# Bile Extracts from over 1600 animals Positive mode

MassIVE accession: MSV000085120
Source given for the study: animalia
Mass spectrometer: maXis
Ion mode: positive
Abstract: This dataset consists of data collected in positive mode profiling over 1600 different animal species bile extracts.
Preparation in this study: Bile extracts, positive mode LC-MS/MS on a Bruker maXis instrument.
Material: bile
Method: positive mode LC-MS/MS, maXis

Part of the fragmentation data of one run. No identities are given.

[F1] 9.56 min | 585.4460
- 585.446 100%
- 216.924 9%
- 226.952 9%
- 529.366 7%
- 176.068 7%
- 184.872 6%
- 200.950 6%
- 530.430 6%
- 158.961 6%
- 123.116 5%
- 333.055 5%
- 530.387 5%

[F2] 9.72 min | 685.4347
- 685.434 100%
- 685.160 1%

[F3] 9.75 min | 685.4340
- 685.434 100%

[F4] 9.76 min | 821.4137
- 685.436 100%
- 686.441 45%
- 687.439 14%
- 685.292 4%
- 226.949 3%
- 726.454 3%
- 685.251 3%
- 686.300 2%
- 688.428 2%
- 687.354 2%
- 156.143 2%
- 158.969 2%
- 704.445 2%
- 163.125 1%
- 685.188 1%
- 158.957 1%
- 819.508 1%
- 184.052 1%
- 682.367 1%
- 302.985 1%

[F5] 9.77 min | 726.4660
- 685.434 100%
- 686.438 43%
- 687.441 11%
- 726.463 2%
- 688.441 2%
- 703.440 1%

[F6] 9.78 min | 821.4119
- 685.434 100%
- 686.435 37%
- 687.443 12%
- 243.940 4%
- 226.946 4%
- 686.276 3%
- 200.954 2%
- 726.478 2%
- 687.302 2%
- 176.074 2%
- 685.226 2%
- 156.142 2%
- 218.896 2%
- 688.444 2%
- 216.922 2%
- 158.965 2%
- 703.417 2%
- 357.027 2%
- 212.975 2%
- 726.430 2%

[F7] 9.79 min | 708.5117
- 495.271 100%
- 551.331 68%
- 607.385 53%
- 552.334 37%
- 608.395 37%
- 663.451 36%
- 439.202 20%
- 200.957 17%
- 496.259 17%
- 552.281 12%
- 226.956 11%
- 664.463 11%
- 609.406 10%
- 664.418 9%
- 439.155 9%
- 608.306 9%
- 218.925 8%
- 553.336 8%
- 664.384 7%
- 325.232 6%
- 607.279 6%
- 283.259 5%
- 177.069 5%
- 551.214 5%
- 262.887 5%
- 272.888 5%

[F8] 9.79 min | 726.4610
- 685.434 100%
- 686.438 47%
- 687.439 12%
- 688.456 2%
- 726.467 2%
- 703.445 1%

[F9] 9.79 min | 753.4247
- 685.435 100%
- 686.432 55%
- 687.444 14%
- 686.336 13%
- 218.922 12%
- 495.276 12%
- 216.924 10%
- 615.479 8%
- 551.320 8%
- 607.379 7%
- 226.953 7%
- 158.964 6%
- 686.265 6%
- 175.044 6%
- 434.880 6%
- 608.398 5%
- 311.106 5%
- 106.963 5%
- 219.132 5%
- 616.508 5%
- 239.032 5%

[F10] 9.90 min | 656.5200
- 588.529 100%
- 589.547 30%
- 226.954 30%
- 158.964 16%
- 216.918 14%
- 218.926 10%
- 256.969 8%
- 590.540 7%
- 135.004 7%
- 588.381 7%
- 590.504 6%
- 243.939 5%
- 453.092 5%
- 308.206 5%
- 225.099 5%
- 315.181 5%
- 382.855 5%

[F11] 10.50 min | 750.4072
- 709.378 100%
- 711.379 65%
- 710.382 48%
- 712.379 26%
- 226.953 13%
- 710.239 8%
- 135.003 7%
- 270.964 5%
- 712.295 5%
- 158.962 5%
- 713.391 5%
- 750.405 5%
- 218.923 5%
- 711.232 4%
- 175.951 4%
- 216.921 4%
- 693.346 3%
- 314.011 3%
- 694.355 3%
- 709.064 3%
- 362.914 3%
- 314.896 3%
- 344.984 3%
- 246.022 2%
- 243.979 2%
- 256.955 2%
- 365.951 2%

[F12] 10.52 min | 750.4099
- 709.379 100%
- 710.387 56%
- 711.388 51%
- 712.382 25%
- 750.406 11%
- 226.955 11%
- 711.192 6%
- 710.266 5%
- 712.315 5%
- 135.004 5%
- 693.365 5%
- 158.971 4%
- 694.355 4%
- 107.967 4%
- 713.397 3%
- 693.325 3%
- 653.326 3%
- 176.070 3%
- 711.131 3%
- 216.923 3%
- 695.378 3%
- 414.921 2%
- 630.941 2%
- 379.911 2%
- 696.355 2%
- 729.413 2%
- 243.941 2%
- 311.971 2%

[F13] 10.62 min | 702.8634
- 226.949 100%
- 158.964 42%
- 362.919 11%
- 294.927 10%
- 243.936 4%
- 297.976 4%
- 203.180 4%
- 227.953 4%
- 227.929 4%
- 183.120 3%
- 204.991 3%
- 272.986 3%
- 161.012 3%

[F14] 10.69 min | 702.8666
- 226.954 100%
- 158.960 17%
- 294.941 10%
- 227.957 7%
- 430.913 5%
- 298.029 4%
- 362.915 4%
- 157.983 4%
- 375.294 3%
- 243.118 3%
- 181.085 3%
- 294.911 3%
- 120.003 3%
- 299.120 3%

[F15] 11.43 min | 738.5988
- 670.606 100%
- 671.618 39%
- 671.576 25%
- 226.948 21%
- 672.600 14%
- 671.497 9%
- 158.965 8%
- 246.997 6%
- 195.096 6%
- 128.955 6%
- 134.999 5%
- 465.188 5%
- 671.414 5%

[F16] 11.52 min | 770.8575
- 226.951 100%
- 158.967 26%
- 362.921 16%
- 294.940 12%
- 430.913 8%
- 177.072 5%
- 294.891 5%
- 433.002 4%

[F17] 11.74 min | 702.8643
- 226.952 100%
- 158.964 36%
- 294.940 19%
- 430.909 8%
- 227.956 7%
- 333.190 5%
- 362.922 4%
- 501.001 4%
- 192.036 4%
- 298.912 4%
- 292.933 3%
- 154.960 3%
- 568.943 3%

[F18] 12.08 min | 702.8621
- 226.950 100%
- 158.967 44%
- 294.947 12%
- 362.925 6%
- 162.050 4%
- 227.950 3%
- 298.024 3%
- 159.960 2%
- 160.973 2%
- 228.961 2%
- 156.991 2%
- 390.007 2%
- 297.981 2%
- 200.954 2%
- 302.077 2%

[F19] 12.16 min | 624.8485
- 622.027 100%
- 226.950 31%
- 623.013 27%
- 158.964 19%
- 216.917 17%
- 540.025 10%
- 218.917 9%
- 200.950 7%
- 558.014 6%
- 622.909 6%
- 135.005 6%
- 477.989 6%
- 204.972 5%
- 477.960 5%
- 621.785 5%
- 560.244 4%
- 353.952 4%
- 165.996 4%
- 353.916 4%
- 475.997 4%
- 455.976 3%
- 351.960 3%
- 539.769 3%
- 621.833 3%
- 306.854 3%
- 159.968 3%
- 352.895 3%
- 269.869 3%
- 514.781 3%
- 226.907 3%
- 557.935 3%
- 289.910 3%
- 175.970 3%
- 148.927 3%
- 289.944 3%
- 310.864 3%

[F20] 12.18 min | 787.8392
- 226.951 100%
- 184.073 48%
- 243.942 22%
- 158.968 20%
- 294.936 15%
- 184.046 14%
- 311.931 9%
- 362.900 8%
- 200.945 8%
- 185.079 7%
- 227.951 7%
- 379.905 7%
- 226.901 7%
- 310.920 6%
- 378.910 5%
- 430.900 5%
- 447.907 5%
- 379.856 4%
- 362.934 4%
- 111.078 4%
- 186.074 4%
- 218.019 4%
- 336.929 4%
- 498.897 3%
- 294.909 3%
- 412.843 3%
- 95.067 3%
- 244.950 3%
- 107.960 3%
- 404.904 3%

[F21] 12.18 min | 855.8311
- 226.953 100%
- 158.964 19%
- 243.939 17%
- 430.908 14%
- 362.928 13%
- 447.901 12%
- 200.947 9%
- 294.943 8%
- 379.902 8%
- 311.920 8%
- 226.901 7%
- 515.890 6%
- 447.860 5%
- 362.873 5%
- 336.921 5%
- 432.905 5%
- 380.919 4%
- 566.880 4%
- 310.923 4%
- 107.947 4%
- 396.958 4%
- 208.000 3%
- 226.839 3%
- 294.904 3%
- 156.982 3%
- 514.873 3%
- 378.707 3%
- 608.908 3%
- 586.278 3%

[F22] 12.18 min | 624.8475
- 622.029 100%
- 623.034 29%
- 539.995 24%
- 226.950 16%
- 200.952 14%
- 216.925 13%
- 621.936 10%
- 158.963 10%
- 477.954 6%
- 455.996 6%
- 475.981 6%
- 558.014 5%
- 557.921 4%
- 477.997 4%
- 621.852 4%
- 218.923 4%
- 276.936 4%
- 393.955 4%
- 415.976 3%
- 560.265 3%
- 395.962 3%
- 331.958 3%
- 312.942 2%
- 527.291 2%
- 204.977 2%
- 495.986 2%
- 539.760 2%

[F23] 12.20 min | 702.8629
- 226.952 100%
- 158.964 18%
- 362.924 11%
- 430.912 5%
- 294.942 4%
- 362.870 2%
- 227.951 2%

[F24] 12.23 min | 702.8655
- 226.952 100%
- 362.925 24%
- 430.914 12%
- 158.965 10%
- 294.940 7%
- 227.960 3%
- 498.908 2%
- 363.930 2%
- 566.887 1%
- 431.916 1%
- 228.955 1%

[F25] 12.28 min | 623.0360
- 540.007 100%
- 623.027 93%
- 558.023 36%
- 477.984 32%
- 393.967 28%
- 455.990 26%
- 351.961 20%
- 331.952 17%
- 475.995 16%
- 415.966 16%
- 541.012 14%
- 413.976 12%
- 477.938 10%
- 226.952 10%
- 269.930 9%
- 200.958 8%
- 478.988 8%
- 373.959 8%
- 353.938 7%
- 204.976 7%
- 333.943 7%
- 416.944 7%
- 520.005 7%
- 309.940 7%
- 290.927 6%
- 332.950 6%
- 352.956 6%
- 311.958 6%
- 329.958 6%
- 247.922 6%
- 539.901 6%
- 494.003 6%
- 395.970 6%
- 291.920 5%
- 435.974 5%
- 191.957 5%

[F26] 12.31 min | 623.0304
- 540.006 100%
- 623.031 93%
- 477.990 50%
- 475.994 36%
- 558.012 35%
- 393.969 21%
- 413.979 20%
- 455.992 19%
- 539.923 17%
- 415.965 17%
- 541.006 17%
- 331.957 16%
- 457.984 15%
- 289.942 13%
- 558.997 9%
- 351.945 9%
- 455.953 9%
- 395.967 9%
- 476.996 8%
- 269.935 8%
- 394.976 8%
- 557.929 7%
- 287.946 7%
- 333.933 7%
- 288.935 7%
- 413.923 7%
- 416.975 6%
- 354.929 6%
- 414.945 6%
- 496.003 6%
- 208.961 5%
- 478.977 5%
- 391.961 5%
- 200.955 5%
- 542.036 5%
- 311.950 5%

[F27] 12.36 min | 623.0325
- 540.007 100%
- 477.989 43%
- 558.013 37%
- 475.994 23%
- 393.976 23%
- 455.988 19%
- 413.977 18%
- 331.947 16%
- 415.973 14%
- 541.003 11%
- 287.951 10%
- 289.937 9%
- 478.988 8%
- 457.972 8%
- 395.970 8%
- 371.968 7%
- 351.958 7%
- 333.954 6%
- 329.950 5%
- 349.970 5%
- 494.006 5%
- 290.930 5%
- 477.880 5%
- 269.941 5%
- 559.005 5%
- 391.975 4%
- 267.935 4%
- 352.951 4%
- 394.978 4%
- 353.956 4%
- 246.929 4%
- 411.975 4%
- 274.935 4%
- 125.989 4%
- 495.992 4%
- 602.013 4%

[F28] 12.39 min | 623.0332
- 540.009 100%
- 623.036 82%
- 477.987 45%
- 558.019 33%
- 455.987 29%
- 393.969 28%
- 475.994 21%
- 541.013 15%
- 351.962 14%
- 331.952 12%
- 415.970 12%
- 413.976 12%
- 353.958 8%
- 329.953 7%
- 478.986 7%
- 457.983 7%
- 289.944 6%
- 349.964 6%
- 309.952 5%
- 495.997 5%
- 373.962 5%
- 290.929 5%
- 559.024 5%
- 333.948 5%
- 291.938 5%
- 288.934 4%
- 371.970 4%
- 206.973 4%
- 269.938 4%
- 245.933 4%
- 391.975 4%
- 289.998 4%
- 311.938 4%
- 476.987 4%
- 287.948 4%
- 125.990 4%

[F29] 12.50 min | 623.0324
- 540.007 100%
- 623.033 92%
- 477.990 40%
- 558.019 33%
- 475.995 26%
- 393.974 25%
- 455.988 22%
- 413.979 19%
- 415.974 16%
- 331.954 14%
- 541.005 13%
- 351.964 11%
- 457.984 8%
- 290.926 7%
- 291.942 7%
- 353.948 7%
- 289.939 6%
- 478.985 6%
- 352.942 5%
- 395.968 5%
- 269.935 5%
- 287.946 5%
- 373.960 5%
- 204.976 5%
- 311.947 4%
- 292.925 4%
- 329.961 4%
- 559.019 4%
- 333.952 4%
- 245.934 4%
- 125.992 4%
- 414.961 3%
- 349.963 3%

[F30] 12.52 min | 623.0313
- 540.005 100%
- 623.032 98%
- 477.986 37%
- 558.015 30%
- 393.968 25%
- 475.995 23%
- 455.989 20%
- 413.974 16%
- 541.012 14%
- 415.970 12%
- 331.952 11%
- 351.961 9%
- 457.979 7%
- 289.944 7%
- 125.994 7%
- 478.984 7%
- 353.956 6%
- 287.945 5%
- 269.939 5%
- 329.957 5%
- 416.961 5%
- 291.935 5%
- 395.965 4%
- 245.935 4%
- 309.950 4%
- 391.977 4%
- 371.973 4%
- 559.023 4%
- 333.951 3%
- 311.954 3%
- 373.967 3%
- 602.024 3%

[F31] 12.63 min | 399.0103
- 133.972 100%
- 151.982 53%
- 115.962 40%
- 247.931 22%
- 373.962 19%
- 131.974 19%
- 248.971 16%
- 113.962 15%
- 331.948 15%
- 271.934 13%
- 291.947 13%
- 311.931 12%
- 116.974 11%
- 243.938 10%
- 245.917 10%
- 353.965 10%
- 332.933 9%
- 228.896 9%
- 353.931 9%
- 246.908 9%
- 152.983 9%
- 229.906 9%
- 393.969 9%
- 395.958 8%
- 134.976 8%
- 175.995 8%
- 229.934 8%
- 244.904 8%
- 326.986 8%
- 252.947 8%
- 117.956 8%
- 115.935 8%

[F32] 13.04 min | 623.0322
- 540.005 100%
- 623.031 87%
- 477.991 42%
- 558.015 31%
- 475.995 23%
- 393.972 23%
- 455.986 21%
- 413.977 17%
- 415.972 15%
- 541.007 13%
- 331.952 12%
- 351.958 9%
- 289.943 9%
- 457.985 7%
- 287.946 5%
- 353.956 5%
- 125.992 5%
- 559.022 5%
- 329.954 5%
- 395.964 4%
- 478.991 4%
- 333.953 4%
- 373.965 4%
- 391.975 4%
- 290.929 4%
- 269.938 4%
- 309.951 4%
- 352.941 4%
- 274.930 4%
- 291.943 4%
- 411.980 4%
- 496.004 4%
- 204.975 3%
- 245.937 3%
- 414.966 3%
- 311.947 3%

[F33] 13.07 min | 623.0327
- 540.006 100%
- 623.030 91%
- 477.988 41%
- 558.016 37%
- 475.995 26%
- 393.969 26%
- 455.987 20%
- 413.975 16%
- 541.009 15%
- 415.973 15%
- 331.954 14%
- 289.942 10%
- 351.961 9%
- 457.980 9%
- 291.938 7%
- 478.982 6%
- 287.945 6%
- 353.956 5%
- 373.963 5%
- 269.940 5%
- 290.928 5%
- 311.952 4%
- 333.951 4%
- 559.026 4%
- 245.935 4%
- 395.968 4%
- 349.968 4%
- 309.949 4%
- 204.976 4%
- 125.991 4%
- 352.943 4%
- 411.982 4%
- 416.961 3%
- 292.921 3%
- 274.933 3%
- 456.987 3%

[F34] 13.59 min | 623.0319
- 623.032 100%
- 540.006 97%
- 477.990 43%
- 558.016 36%
- 475.993 25%
- 393.972 22%
- 455.988 21%
- 413.977 17%
- 331.954 13%
- 415.973 12%
- 351.959 11%
- 541.008 11%
- 289.946 9%
- 457.984 7%
- 373.962 6%
- 411.983 6%
- 353.956 5%
- 352.948 5%
- 290.930 5%
- 559.019 5%
- 478.983 5%
- 333.947 5%
- 311.950 5%
- 329.955 5%
- 269.939 5%
- 287.950 5%
- 267.938 5%
- 125.992 5%
- 476.996 4%
- 291.942 4%
- 416.957 4%
- 274.933 4%
- 349.966 4%
- 204.973 4%
- 309.950 4%
- 395.966 4%

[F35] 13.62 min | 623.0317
- 540.006 100%
- 623.032 94%
- 477.990 40%
- 558.017 38%
- 475.995 28%
- 393.967 24%
- 455.990 22%
- 413.977 19%
- 415.971 17%
- 541.012 14%
- 331.952 11%
- 351.960 9%
- 457.984 8%
- 478.986 7%
- 329.956 6%
- 289.941 6%
- 353.957 6%
- 291.940 6%
- 287.948 5%
- 125.994 5%
- 269.935 5%
- 309.950 5%
- 204.975 5%
- 311.947 5%
- 373.964 5%
- 290.930 5%
- 333.948 5%
- 494.005 4%
- 245.940 4%
- 349.966 4%
- 247.935 4%
- 416.955 4%
- 391.977 3%
- 248.979 3%
- 371.975 3%
- 559.029 3%
